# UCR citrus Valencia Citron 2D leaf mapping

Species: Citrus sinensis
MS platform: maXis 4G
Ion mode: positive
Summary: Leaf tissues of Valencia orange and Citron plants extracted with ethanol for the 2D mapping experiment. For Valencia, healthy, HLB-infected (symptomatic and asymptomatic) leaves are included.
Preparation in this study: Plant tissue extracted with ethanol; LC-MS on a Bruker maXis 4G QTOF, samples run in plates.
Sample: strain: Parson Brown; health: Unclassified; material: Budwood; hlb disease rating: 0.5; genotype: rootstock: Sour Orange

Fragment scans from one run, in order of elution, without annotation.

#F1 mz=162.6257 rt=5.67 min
# > 15 %
141.0963 122.0965 142.9853 134.9324 91.8948 143.9896 103.0557 119.0584

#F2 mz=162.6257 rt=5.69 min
# > 15 %
139.9187 141.0955 149.1119 159.0614 127.0781 142.9816 103.0586 139.9860 141.9845 150.1258

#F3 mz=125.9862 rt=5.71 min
# > 15 %
84.9599 102.9707
# ≤ 15 %
110.0576

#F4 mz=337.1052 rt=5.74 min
# > 15 %
337.1045
# ≤ 15 %
294.9131 216.9820 130.1312 326.9243 228.9297 280.9789 298.8885 299.9113 272.8880 208.0594 301.0386 212.0155 291.8750 84.9566 250.9351 253.8668 327.1098

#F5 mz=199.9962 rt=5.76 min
# > 15 %
199.9986 194.9923 176.9762 125.0031 193.9523 178.1137 197.0594
# ≤ 15 %
176.0127 181.0719 177.9683 181.9929 177.1920 146.9630 100.9928 157.9982 158.9760 106.9913 170.9509

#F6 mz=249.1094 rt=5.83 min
# > 15 %
249.1103 228.0910
# ≤ 15 %
205.1206 177.9414 209.9001 215.0421 166.0968 247.1390 184.9643 200.7832 224.9654 195.0544 133.9674 168.0620 209.9793 165.0687

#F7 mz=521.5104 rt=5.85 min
# > 15 %
507.5000 498.4878 508.0013 309.8789 412.1674 336.8622 357.9225 256.9713 478.1614 236.9603 389.8603 412.8459
# ≤ 15 %
310.8959 343.8194 349.1387 250.9151 316.9123 248.9499

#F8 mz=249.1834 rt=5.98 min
# > 15 %
179.1013 230.9324 227.0403 162.0227 207.9879 244.9372 242.9375 229.9149 238.0043 238.9557 220.9855 179.9737 230.0495 123.1203 209.9399

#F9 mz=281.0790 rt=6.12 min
# > 15 %
281.0761
# ≤ 15 %
193.9508 261.0668 238.9246 242.2482 249.9339 175.8947 149.0271 229.1077 278.8532 191.0694 263.0021 151.0446

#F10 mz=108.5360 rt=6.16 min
# > 15 %
96.0097 95.0087
# ≤ 15 %
86.9938 104.0363

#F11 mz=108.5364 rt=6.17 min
# > 15 %
96.0095 97.0089 96.0616 104.0341

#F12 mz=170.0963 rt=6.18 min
# > 15 %
170.0953 148.0197
# ≤ 15 %
102.9564 127.9747 156.0869 144.0025 97.0061 131.9062

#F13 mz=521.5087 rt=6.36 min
# > 15 %
184.0747 507.4995 498.4844 518.3290 335.2527 88.0378 395.4814 353.3275 518.2995 519.1237 388.3529 508.5091 300.9180 103.0471 433.9376 505.1885 519.3300 151.9841

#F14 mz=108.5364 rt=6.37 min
# > 15 %
96.0090 98.0099 87.0023 104.0368 98.9648 107.0195
# ≤ 15 %
100.0369

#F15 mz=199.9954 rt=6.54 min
# > 15 %
199.9953 176.9786 125.0034 175.9701
# ≤ 15 %
75.0245 114.9690 196.9879 176.0421 188.9726 133.9686 194.0539 176.0149 181.0556 193.9558 155.1097 175.9467 176.9493 193.9830

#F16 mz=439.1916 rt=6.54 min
# > 15 %
439.1927
# ≤ 15 %
436.6624 436.1686 353.1741 436.7000 398.8563 375.0093 437.1782 402.4791 336.8625 160.0755 230.9305 171.1000 359.1261 387.8375 396.8557 415.8643 240.9824

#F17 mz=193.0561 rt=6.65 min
# > 15 %
178.0544 193.0550 135.0438 182.9829 154.9953 133.0183 184.9554 188.9886 154.0298 132.0102 133.9689 161.0390 107.0413 188.0789 149.0376 163.0366 145.0636 169.0155

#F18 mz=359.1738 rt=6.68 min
# > 15 %
359.1718
# ≤ 15 %
314.8744 186.0827 310.8441 121.1030 320.8951 131.0016 327.9485 143.8463 181.0889 156.0361 326.0739 329.8845 293.0578 339.2856 311.0695 180.8884 214.9311

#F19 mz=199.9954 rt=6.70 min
# > 15 %
176.9778 199.9972 194.9890 176.0134 158.0037 177.0543 140.9533 167.0338 102.0852 84.9574 194.9654 158.9705 178.0019 175.9686 195.0596
# ≤ 15 %
134.9862 178.0961

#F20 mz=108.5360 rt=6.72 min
# > 15 %
96.0070 86.9722 78.0000 87.0064 87.0843

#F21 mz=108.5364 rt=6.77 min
# > 15 %
87.0042 77.9990 105.0140 99.9500 90.9487

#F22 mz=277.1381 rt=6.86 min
# > 15 %
277.1364 234.9523 131.0014 230.0001 156.0354 149.0126 257.9639 95.0899
# ≤ 15 %
177.0052 271.0038 236.1778 185.0578 165.0405 226.2390 254.9624 189.2352 123.0424 238.9198

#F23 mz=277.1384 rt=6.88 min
# > 15 %
277.1371 156.0357
# ≤ 15 %
234.9552 147.0334 131.0002 149.0127 229.9993 258.9622 81.0704 271.0266 241.9411 248.0141 259.1303 167.0239 217.0201 252.9640 167.0003 198.9234

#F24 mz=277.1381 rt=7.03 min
# > 15 %
277.1368 149.0131 234.9511 229.9933 113.0028
# ≤ 15 %
121.1004 169.9354 191.0261 156.0372 159.1173 275.2906 267.9077 152.9909 119.0897 240.9212 137.0962 153.9909 83.0908

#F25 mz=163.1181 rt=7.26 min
# > 15 %
163.1173
# ≤ 15 %
141.0854 149.1015 149.1206 148.0773 119.0550 121.0885 142.9848 150.1201 127.0721 149.9881 135.0881 134.0959 94.0586 133.0499 140.0396 122.0893 84.9558

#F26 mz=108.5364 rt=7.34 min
# > 15 %
98.5122
# ≤ 15 %
106.5200 98.6816 100.2982 98.4648 98.3171 98.5376

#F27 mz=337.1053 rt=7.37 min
# > 15 %
337.1047 308.9091
# ≤ 15 %
299.0074 331.2123 256.8868 327.4004 282.8630 327.9207 271.9657 335.2220 296.9153 290.9032 269.1110 216.9384 298.2214 298.9798 312.9117 335.1437

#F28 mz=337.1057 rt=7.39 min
# > 15 %
337.1045
# ≤ 15 %
290.8981 312.9293 276.9675 314.6850 331.1778 107.0764 264.2387 331.0948 266.9484 313.0677 335.2656 330.9958 321.9997 262.1695 294.9141 242.9166 287.0198

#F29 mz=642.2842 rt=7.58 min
# > 15 %
642.2880
# ≤ 15 %
528.2253 542.2258 568.2388 529.2190 585.2585 220.1430 595.1146 578.7448 621.5380 506.1566 227.0839 566.9823 234.0173 452.1481 611.7420 484.4610 579.0475

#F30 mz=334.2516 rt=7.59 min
# > 15 %
280.2634 263.2323 281.2675 149.0625 245.2315 316.2369 135.1200 332.3319 161.1236
# ≤ 15 %
107.0905 259.0946 123.0793 264.2435 331.1177 287.9700 300.9057 198.1887 86.0949

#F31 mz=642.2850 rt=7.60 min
# > 15 %
642.2866
# ≤ 15 %
528.2193 543.2359 568.2441 530.2264 464.1889 448.8026 380.0568 390.9812 344.4249 555.8505 501.7156 531.2391 577.9893 557.2482 127.0403 542.2285 381.3475

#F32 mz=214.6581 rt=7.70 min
# > 15 %
193.0618 170.0379 179.1112 81.0696 140.0950 193.0309 195.0513 174.8736 122.0981 172.9554 146.9955 193.1287 131.9264 190.9598 84.9527

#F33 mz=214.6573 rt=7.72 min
# > 15 %
193.1308 190.9683 111.0594 179.1093 162.0042 200.1278 143.9968 209.9418 160.0961

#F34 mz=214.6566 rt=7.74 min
# > 15 %
193.1282 193.0610 161.0366 164.0895 179.0370 189.7902 204.1214 152.0353 132.9318 184.0551 177.9487 172.9460 132.0759 113.9392

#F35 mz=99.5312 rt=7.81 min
# > 15 %
97.0307 87.0053 99.5327

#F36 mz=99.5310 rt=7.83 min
# > 15 %
87.0011 88.0183 97.0100 97.0287

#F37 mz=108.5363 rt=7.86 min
# > 15 %
97.0246 98.0144 96.0084 95.0117 95.0301 106.0319 81.0320 86.9998

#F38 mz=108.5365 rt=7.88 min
# > 15 %
87.0040 96.0086 95.0302 98.0121

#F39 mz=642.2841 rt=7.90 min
# > 15 %
642.2862 528.2163
# ≤ 15 %
529.2251 542.2225 530.2326 504.2123 568.2629 98.9846 541.2184 513.3096 533.3828 536.7936 515.4521 590.6696 252.9506 409.3313 391.3584 376.8365

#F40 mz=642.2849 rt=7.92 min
# > 15 %
642.2826 528.2128
# ≤ 15 %
529.2333 542.2361 464.1875 530.2413 556.2442 340.3952 340.8969 451.1958 466.9669 603.0241 611.7458 529.4542 537.1231 617.1290 480.7979 510.3025

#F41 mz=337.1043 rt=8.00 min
# > 15 %
337.1048
# ≤ 15 %
173.0190 95.0870 139.0085 173.0961 289.8977 330.9294 310.8795 281.0374 282.9064 315.0883 309.9098 89.0617 138.0946 294.9147 335.2753 141.1660 258.8279

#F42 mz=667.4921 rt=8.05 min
# > 15 %
345.2403 243.1694 346.2351
# ≤ 15 %
81.0314 313.7673 125.0544 499.7701 501.2425 364.2580 430.6658 447.7642 178.9866 382.8828 243.1325 147.1151 281.9126 346.2715 441.2063

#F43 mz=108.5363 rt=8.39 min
# > 15 %
87.0045 86.0253 98.0088 97.0089 96.0052 86.0041 105.0130

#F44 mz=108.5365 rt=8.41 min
# > 15 %
96.0110 100.0263 95.0112 86.9948

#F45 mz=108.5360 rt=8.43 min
# > 15 %
87.0032 97.0307 89.9402 96.0086 98.9031 82.0639 99.0151 99.9456

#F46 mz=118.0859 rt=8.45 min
# > 15 %
118.0863
# ≤ 15 %
115.9624

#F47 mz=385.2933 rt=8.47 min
# > 15 %
385.2940
# ≤ 15 %
340.4091 230.9385 327.8896 287.0725 343.8920 304.3662 331.1269 366.2025 298.8565 366.1055 375.1214 120.9680 350.1433 241.0866 312.8911 266.8344 331.0926

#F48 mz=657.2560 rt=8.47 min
# > 15 %
657.2578 597.2438 598.2349 569.2382 481.1476 570.2399 470.1862 467.1714
# ≤ 15 %
498.1748 453.1593 469.2006 629.2516 441.1865 605.3276 565.2365 600.2551 454.1552 455.9288

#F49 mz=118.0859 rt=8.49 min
# > 15 %
118.0867
# ≤ 15 %
88.9856

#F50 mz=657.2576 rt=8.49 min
# > 15 %
657.2592 597.2360 467.1748 598.2373 569.2368 229.1000 470.1884 495.4121 441.1892
# ≤ 15 %
599.2469 570.2488 485.8040 521.2974 585.7777 584.7465 629.2729 577.8500 469.7635

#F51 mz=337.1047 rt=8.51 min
# > 15 %
337.1031
# ≤ 15 %
314.8667 327.8821 252.9421 221.9240 267.9252 276.9024 322.9091 179.9937 265.1291 252.9733 308.9090 139.1470 304.2148 270.8837 226.0839 229.0912 312.0698

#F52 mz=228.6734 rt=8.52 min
# > 15 %
207.1437 154.1135 193.1242 214.1537 140.0966
# ≤ 15 %
175.0381 185.1113 186.9552 171.0968 163.0846 134.0947 206.9915 163.9450 204.9744 154.0247 206.8500 165.0749 139.0876

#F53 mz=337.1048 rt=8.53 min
# > 15 %
337.1037
# ≤ 15 %
312.9404 123.0417 290.8727 282.8865 291.9064 279.9070 305.0878 320.3092 323.3769 93.0677 299.8921 306.9041 83.0882 165.0571 239.1997 321.8668 236.0330

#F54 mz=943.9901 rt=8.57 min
# > 15 %
943.9896
# ≤ 15 %
552.2360 482.8008 305.0591 718.7318 610.7067 670.7007 322.9772 460.0393 621.2102 778.6458 837.6331 599.9379 553.1890 898.5861 470.2611 695.6168 760.8502

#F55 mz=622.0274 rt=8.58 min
# > 15 %
622.0278 619.4374 408.3631 564.2344 287.9484
# ≤ 15 %
432.7837 486.8989 601.7792 124.0834 339.7595 253.9881 372.7906 457.8200 580.2603 229.0705 254.0683 462.8428 500.7900

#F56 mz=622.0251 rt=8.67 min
# > 15 %
622.0334
# ≤ 15 %
498.1536 489.8172 534.2917 587.4971 507.7720 550.8213 315.0850 461.8045 446.8601 196.9709 428.9436 548.7939 571.1517 580.0847 161.1302 381.1770 410.8202

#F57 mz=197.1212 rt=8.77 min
# > 15 %
174.9729 130.9983 161.0381 170.0392 81.0716
# ≤ 15 %
149.0151 184.9388 166.0683 192.9853 185.0790 191.0554 97.1007 131.9506 195.0519 115.9584 106.0365 190.9904 154.9650

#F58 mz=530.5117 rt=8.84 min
# > 15 %
89.0596 328.2007 452.1583 510.4163 517.6531 371.2900 514.7327 101.0676 293.6879 426.1264 472.8231 221.1566 387.2901 177.0730 123.9915 212.9072 314.8555 327.8737

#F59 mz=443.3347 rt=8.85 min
# > 15 %
443.3354
# ≤ 15 %
403.1900 338.2071 364.9220 393.3667 404.1924 286.8963 395.2180 229.0815 340.9574 255.2582 441.8186 205.0465 224.9262 84.9576 203.0570 326.2553 327.8852

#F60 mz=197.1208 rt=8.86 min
# > 15 %
167.0227 174.9695 197.1173 149.0139 81.0695 131.0011 192.9839 150.0176
# ≤ 15 %
123.1219 125.0995 157.9635 91.0559 182.0407 155.0796 179.9772 111.0830 101.9479 147.1158
